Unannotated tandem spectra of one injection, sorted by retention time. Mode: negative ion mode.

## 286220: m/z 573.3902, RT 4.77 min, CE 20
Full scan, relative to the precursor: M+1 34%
-----
  165.054;37
  242.077;62
  276.996;54
  282.978;40
  288.292;1000
  289.298;79
  313.241;70
  349.006;51
  368.999;32
  492.940;40
  492.990;33
  513.011;32
  513.368;204
  514.369;81
-----

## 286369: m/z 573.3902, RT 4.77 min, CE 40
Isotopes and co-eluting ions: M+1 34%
-----
  140.978;63
  176.070;83
  205.005;48
  214.988;60
  224.071;56
  252.994;85
  280.970;57
  282.246;66
  288.292;1000
  291.046;45
  363.988;49
  366.979;49
  367.252;46
  390.015;44
-----

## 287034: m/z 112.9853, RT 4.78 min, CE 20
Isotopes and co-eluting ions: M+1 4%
-----
  100.325;1000
  105.946;857
-----

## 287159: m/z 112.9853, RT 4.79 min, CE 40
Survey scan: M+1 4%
-----
  105.360;1000
  105.574;655
-----

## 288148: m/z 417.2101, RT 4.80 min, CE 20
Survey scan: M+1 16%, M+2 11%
-----
  154.992;51
  273.155;83
  274.030;68
  288.815;41
  289.055;205
  289.251;29
  290.058;215
  296.070;39
  326.030;28
  328.983;101
  336.992;81
  375.336;34
  381.302;16
  417.209;1000
-----

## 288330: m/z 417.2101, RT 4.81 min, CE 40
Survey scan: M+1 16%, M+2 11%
-----
  108.020;209
  111.082;339
  111.121;21
  166.949;34
  205.160;102
  216.777;22
  275.043;172
  276.045;148
  279.055;186
  289.055;1000
  289.795;31
  290.062;45
  318.082;20
  417.207;154
-----

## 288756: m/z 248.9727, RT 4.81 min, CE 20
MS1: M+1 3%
-----
  127.148;23
  151.185;127
  153.994;25
  157.963;36
  161.002;533
  161.041;22
  164.996;792
  205.155;405
  206.223;24
  212.225;725
  223.098;29
  225.201;35
  227.907;58
  248.973;1000
-----

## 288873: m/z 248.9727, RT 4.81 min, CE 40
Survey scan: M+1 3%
-----
  125.041;1000
  133.989;24
  189.059;20
  189.990;799
  190.017;94
  201.934;24
  203.891;45
  221.088;156
  231.927;493
  242.012;20
-----

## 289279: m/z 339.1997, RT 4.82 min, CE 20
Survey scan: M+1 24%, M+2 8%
-----
  107.022;10
  143.181;19
  183.010;219
  183.035;61
  190.213;15
  198.031;75
  218.172;24
  220.009;10
  221.153;55
  239.105;29
  239.267;12
  267.109;96
  299.993;16
  339.199;1000
-----

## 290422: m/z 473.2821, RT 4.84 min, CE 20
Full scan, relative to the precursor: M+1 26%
-----
  182.086;102
  185.151;64
  214.043;53
  266.998;60
  278.015;30
  298.987;64
  299.054;9
  301.997;38
  317.226;7
  350.713;6
  355.055;8
  371.273;5
  414.224;45
  473.282;1000
-----

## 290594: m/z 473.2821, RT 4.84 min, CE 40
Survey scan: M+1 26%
-----
  106.996;199
  112.985;200
  153.091;128
  193.010;71
  205.160;492
  205.957;57
  259.018;91
  277.993;125
  296.998;139
  302.989;106
  427.199;240
  457.245;465
  458.259;93
  473.281;1000
-----

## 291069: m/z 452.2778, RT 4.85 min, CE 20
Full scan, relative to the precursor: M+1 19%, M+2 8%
-----
  255.233;1000
  256.234;84
  280.987;108
  296.990;118
  313.233;24
  372.005;53
  432.005;49
-----

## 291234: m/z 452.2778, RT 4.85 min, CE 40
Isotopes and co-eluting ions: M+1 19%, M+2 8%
-----
  116.995;244
  213.808;187
  237.221;436
  255.231;1000
  256.322;84
  260.995;94
  277.239;70
  280.003;938
  280.981;363
  289.310;56
  309.794;119
  355.232;56
  404.013;65
  435.391;79
-----

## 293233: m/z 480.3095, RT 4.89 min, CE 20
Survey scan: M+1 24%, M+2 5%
-----
  152.994;847
  153.036;39
  153.064;28
  171.872;42
  255.234;1000
  283.257;367
  290.998;28
  300.990;431
  310.991;219
  342.402;21
  353.269;31
  399.060;35
  419.984;324
  480.313;467
-----

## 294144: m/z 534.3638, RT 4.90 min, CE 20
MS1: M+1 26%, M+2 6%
-----
  129.019;1000
  129.050;62
  161.003;753
  161.044;500
  161.076;45
  256.200;24
  320.010;519
  320.081;23
  330.039;39
  430.036;458
  515.023;309
-----

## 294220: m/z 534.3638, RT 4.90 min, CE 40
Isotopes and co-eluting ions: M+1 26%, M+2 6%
-----
  121.130;916
  216.220;757
  300.916;722
  405.776;666
  443.846;416
  471.473;1000
-----

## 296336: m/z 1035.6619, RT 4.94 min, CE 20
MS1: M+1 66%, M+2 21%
-----
  255.239;97
  305.003;48
  449.003;24
  480.311;1000
  481.319;94
  482.156;35
  540.248;23
  540.331;667
  541.329;51
  852.035;31
-----

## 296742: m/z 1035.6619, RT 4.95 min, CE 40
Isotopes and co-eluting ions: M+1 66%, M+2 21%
-----
  255.232;302
  255.272;33
  342.994;51
  454.983;29
  480.310;1000
  481.316;89
  595.588;68
  623.063;25
  780.016;24
  912.997;33
-----

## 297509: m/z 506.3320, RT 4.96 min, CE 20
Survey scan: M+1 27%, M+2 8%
-----
  118.895;101
  129.966;85
  210.993;682
  228.763;82
  276.984;235
  361.989;1000
  362.040;105
  365.149;70
  407.206;151
  429.058;643
  429.091;63
-----

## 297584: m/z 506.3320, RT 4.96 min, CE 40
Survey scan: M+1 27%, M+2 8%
-----
  259.276;150
  272.765;134
  281.248;1000
  303.998;754
  318.994;710
  459.286;106
-----

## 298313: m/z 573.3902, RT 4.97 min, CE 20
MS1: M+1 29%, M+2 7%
-----
  120.989;27
  224.068;77
  288.291;1000
  289.297;53
  513.369;385
-----

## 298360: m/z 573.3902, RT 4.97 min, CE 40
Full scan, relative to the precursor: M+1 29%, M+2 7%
-----
  152.984;37
  224.066;50
  242.078;47
  288.293;1000
  288.354;22
  289.299;162
  314.979;30
  408.001;25
-----

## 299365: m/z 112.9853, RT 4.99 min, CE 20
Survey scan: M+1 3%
-----
  100.023;1000
-----

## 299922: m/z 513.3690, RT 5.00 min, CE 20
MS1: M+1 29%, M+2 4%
-----
  113.062;968
  127.090;43
  135.001;48
  288.294;690
  340.979;1000
  350.986;156
  406.975;281
  407.450;94
  424.306;609
  447.287;39
  453.317;587
  453.360;65
  454.324;601
  493.667;215
-----

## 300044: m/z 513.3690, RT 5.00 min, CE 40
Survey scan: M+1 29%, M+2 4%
-----
  167.181;263
  174.907;78
  176.999;906
  228.000;272
  240.990;548
  249.890;70
  264.992;485
  274.156;86
  284.992;973
  310.029;78
  322.987;1000
  364.228;548
  412.704;126
  424.161;55
-----

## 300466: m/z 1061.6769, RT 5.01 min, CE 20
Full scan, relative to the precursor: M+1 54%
-----
  255.238;92
  281.242;134
  409.244;63
  467.266;129
  473.282;99
  480.310;1000
  480.997;126
  506.324;926
  507.317;133
  540.334;452
  566.344;551
  567.519;59
  573.388;150
  1008.670;104
-----

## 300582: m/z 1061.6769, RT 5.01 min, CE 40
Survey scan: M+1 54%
-----
  152.994;191
  255.234;199
  281.249;798
  282.251;102
  480.311;1000
  480.836;53
  481.318;94
  506.268;114
  506.324;915
  506.882;66
  507.294;87
  507.338;136
  513.365;78
  838.518;58
-----

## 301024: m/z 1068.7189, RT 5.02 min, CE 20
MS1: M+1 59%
-----
  211.004;77
  218.096;74
  255.232;118
  345.016;103
  474.280;76
  480.308;1000
  513.367;872
  513.468;77
  514.371;145
  540.329;709
  572.386;105
  573.389;554
  666.923;139
  922.424;145
-----

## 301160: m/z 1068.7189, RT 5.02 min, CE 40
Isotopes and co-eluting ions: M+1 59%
-----
  224.069;195
  255.233;472
  287.286;73
  288.294;333
  345.953;90
  480.309;896
  481.309;77
  513.368;1000
  514.341;61
  612.245;53
  651.009;27
  672.006;29
  703.255;25
  752.963;40
-----

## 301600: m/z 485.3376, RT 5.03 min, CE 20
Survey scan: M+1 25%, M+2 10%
-----
  287.281;40
  288.293;1000
  289.294;63
  464.980;47
-----

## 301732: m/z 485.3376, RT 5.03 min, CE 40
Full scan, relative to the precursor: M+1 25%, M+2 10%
-----
  140.010;180
  169.027;114
  212.823;21
  237.184;22
  240.996;40
  253.265;43
  278.013;91
  288.293;1000
  290.986;35
  318.732;33
  348.976;91
  349.424;20
  371.093;130
  432.978;38
-----

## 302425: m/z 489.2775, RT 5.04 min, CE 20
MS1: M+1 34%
-----
  108.844;174
  123.078;57
  130.099;42
  264.989;101
  277.171;58
  283.110;1000
  284.113;198
  293.249;160
  335.980;48
  443.260;25
-----

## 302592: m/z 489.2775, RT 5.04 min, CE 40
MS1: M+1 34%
-----
  238.988;41
  266.986;72
  267.083;63
  274.987;95
  283.109;1000
  284.110;52
-----

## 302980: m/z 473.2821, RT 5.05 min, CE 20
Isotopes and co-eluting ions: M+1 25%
-----
  157.047;22
  179.857;6
  252.007;94
  261.222;8
  262.015;7
  457.248;37
  470.795;5
  473.280;1000
-----

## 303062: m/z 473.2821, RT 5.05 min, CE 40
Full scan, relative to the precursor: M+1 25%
-----
  125.060;177
  125.103;18
  175.115;106
  205.160;450
  268.981;140
  289.298;13
  319.268;89
  373.153;196
  457.247;481
  457.787;22
  458.240;77
  458.838;57
  466.985;13
  473.279;1000
-----

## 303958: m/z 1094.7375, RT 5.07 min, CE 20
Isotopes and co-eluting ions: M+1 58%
-----
  463.014;129
  506.324;504
  507.327;144
  513.371;855
  514.381;117
  519.829;92
  566.345;817
  566.533;112
  567.359;97
  573.390;1000
  881.083;83
  1030.936;171
  1034.693;78
  1085.576;87
-----

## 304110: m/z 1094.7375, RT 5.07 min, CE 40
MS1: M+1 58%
-----
  190.995;87
  203.014;90
  220.956;64
  281.249;216
  288.293;328
  289.293;60
  401.085;88
  506.324;869
  507.329;70
  513.368;1000
  514.369;220
  573.379;107
  635.995;70
  825.092;105
-----

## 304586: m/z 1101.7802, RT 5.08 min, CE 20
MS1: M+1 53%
-----
  224.065;38
  288.293;40
  473.273;25
  513.369;1000
  514.374;65
  573.325;22
  573.390;835
  574.392;97
  619.758;50
-----

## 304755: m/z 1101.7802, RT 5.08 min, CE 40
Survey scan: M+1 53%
-----
  121.058;25
  167.071;42
  288.291;193
  305.249;25
  424.261;21
  477.782;45
  480.991;24
  513.369;1000
  514.372;98
  1042.080;32
  1095.471;49
-----

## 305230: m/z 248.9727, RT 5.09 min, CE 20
-----
  105.039;47
  108.973;36
  149.812;171
  175.169;35
  184.814;41
  198.917;35
  200.027;29
  213.849;196
  223.192;35
  228.985;764
  247.161;41
  248.970;1000
-----

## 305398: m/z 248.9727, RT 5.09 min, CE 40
-----
  101.051;116
  104.991;602
  113.146;39
  138.841;26
  144.085;64
  181.950;1000
  188.014;21
  193.029;22
  220.897;26
  237.147;21
  237.822;30
  241.023;116
  243.235;26
-----

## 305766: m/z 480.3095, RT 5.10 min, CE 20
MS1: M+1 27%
-----
  149.141;35
  260.995;403
  281.247;727
  282.253;1000
  282.316;56
  307.109;28
  318.983;148
  337.255;41
  424.383;28
-----

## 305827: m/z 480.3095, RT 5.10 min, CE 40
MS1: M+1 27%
-----
  174.999;73
  211.143;177
  213.895;218
  240.988;1000
  298.164;249
  325.923;63
-----

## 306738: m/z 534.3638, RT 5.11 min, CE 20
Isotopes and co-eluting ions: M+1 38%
-----
  110.011;916
  113.060;942
  161.041;297
  219.982;1000
  279.024;893
  298.033;249
  307.267;565
  365.969;363
  368.052;466
  390.021;638
  391.037;874
  402.994;444
  514.974;433
  524.772;77
-----

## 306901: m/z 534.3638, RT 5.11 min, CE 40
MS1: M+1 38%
-----
  125.111;85
  141.125;60
  152.996;766
  211.840;84
  275.036;166
  307.244;481
  307.266;1000
  334.026;109
  343.354;84
  419.142;88
  452.383;85
  488.397;73
  490.397;67
  518.775;127
-----

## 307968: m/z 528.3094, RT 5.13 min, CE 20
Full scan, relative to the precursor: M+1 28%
-----
  130.989;35
  157.029;81
  205.121;22
  219.025;28
  233.228;65
  247.209;55
  331.263;1000
  332.265;165
  332.839;29
  352.006;67
  528.313;31
-----

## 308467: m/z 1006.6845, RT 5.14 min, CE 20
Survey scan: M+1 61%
-----
  281.248;266
  288.295;135
  289.290;36
  413.015;72
  478.293;1000
  479.297;106
  480.537;25
  485.289;25
  485.337;200
  503.291;27
  568.274;51
  716.613;44
  746.486;29
  1006.679;136
-----

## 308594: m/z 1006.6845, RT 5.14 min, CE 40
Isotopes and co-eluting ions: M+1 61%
-----
  113.059;25
  177.900;35
  233.222;73
  281.249;1000
  282.251;69
  288.292;184
  327.226;28
  365.011;49
  372.993;84
  403.197;24
  433.187;24
  478.295;406
  485.335;149
  687.951;24
-----

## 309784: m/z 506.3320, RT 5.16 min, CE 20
-----
  163.793;292
  259.077;846
  281.251;1000
  312.046;946
  387.704;259
  389.121;199
  402.973;146
-----

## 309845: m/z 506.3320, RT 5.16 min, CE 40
-----
  107.927;31
  180.800;103
  268.149;102
  328.976;1000
-----

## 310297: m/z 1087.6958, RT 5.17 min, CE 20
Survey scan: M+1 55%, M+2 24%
-----
  294.174;48
  452.256;60
  506.174;47
  506.326;791
  507.331;119
  524.034;40
  566.234;37
  566.346;1000
  567.350;76
  608.134;53
  614.044;34
  659.410;49
  689.705;54
  760.035;49
-----

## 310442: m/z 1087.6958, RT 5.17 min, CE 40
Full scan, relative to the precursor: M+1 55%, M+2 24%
-----
  224.066;25
  281.248;424
  338.988;28
  370.014;29
  506.325;1000
  507.326;116
  537.445;26
  615.019;37
  659.982;20
  692.027;48
  738.747;42
  760.053;35
  842.068;43
-----

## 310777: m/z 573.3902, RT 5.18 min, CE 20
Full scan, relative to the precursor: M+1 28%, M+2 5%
-----
  224.068;117
  287.286;23
  288.293;1000
  288.358;30
  289.294;85
  424.284;27
  513.370;668
  514.373;96
-----

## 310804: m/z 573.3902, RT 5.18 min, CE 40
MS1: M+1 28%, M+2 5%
-----
  168.043;65
  224.070;50
  288.293;1000
  289.296;23
-----

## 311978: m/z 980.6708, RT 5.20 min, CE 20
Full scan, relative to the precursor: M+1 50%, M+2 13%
-----
  189.012;44
  255.234;291
  452.278;1000
  452.783;36
  453.280;39
  458.982;45
  478.295;56
  479.290;44
  485.294;67
  535.394;34
  538.999;60
  573.383;196
  779.022;55
  852.976;48
-----

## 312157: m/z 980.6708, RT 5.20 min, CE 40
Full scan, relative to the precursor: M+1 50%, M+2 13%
-----
  239.000;117
  255.234;1000
  288.040;49
  288.293;93
  411.336;62
  436.004;93
  452.277;673
  453.283;94
  513.372;56
  516.029;84
  597.134;71
  700.533;75
  700.979;53
  834.408;65
-----

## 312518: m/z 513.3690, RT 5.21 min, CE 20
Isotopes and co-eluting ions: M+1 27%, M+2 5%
-----
  176.830;51
  288.283;938
  349.008;1000
  349.075;66
-----

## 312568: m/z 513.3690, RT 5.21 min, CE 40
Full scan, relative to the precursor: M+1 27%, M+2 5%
-----
  169.999;616
  287.008;595
  485.397;1000
-----

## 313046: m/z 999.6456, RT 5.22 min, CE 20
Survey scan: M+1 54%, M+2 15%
-----
  281.248;75
  478.294;1000
  478.772;23
  479.294;89
  485.326;41
  506.318;33
  940.502;25
  980.054;24
  999.641;48
-----

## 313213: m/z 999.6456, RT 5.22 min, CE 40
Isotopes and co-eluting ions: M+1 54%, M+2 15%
-----
  196.037;40
  215.873;29
  280.020;40
  281.249;1000
  281.314;26
  282.253;156
  302.993;35
  418.303;21
  478.294;671
  479.290;48
  506.321;63
  543.509;41
  713.017;39
  755.042;31
-----

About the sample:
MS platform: Agilent 6560 Ion Mobility
Sample: run type: pooled QC; method: negative mode, DDA, reversed phase lipidomics; material: Kidney; chromatography: Reversed phase; Thermo Hypersil GOLD aQ (100 x 2.1mm,1.9um)
Dataset: Hypertonic stress promotes intracellular lipid accumulation via glutamine anaplerosis
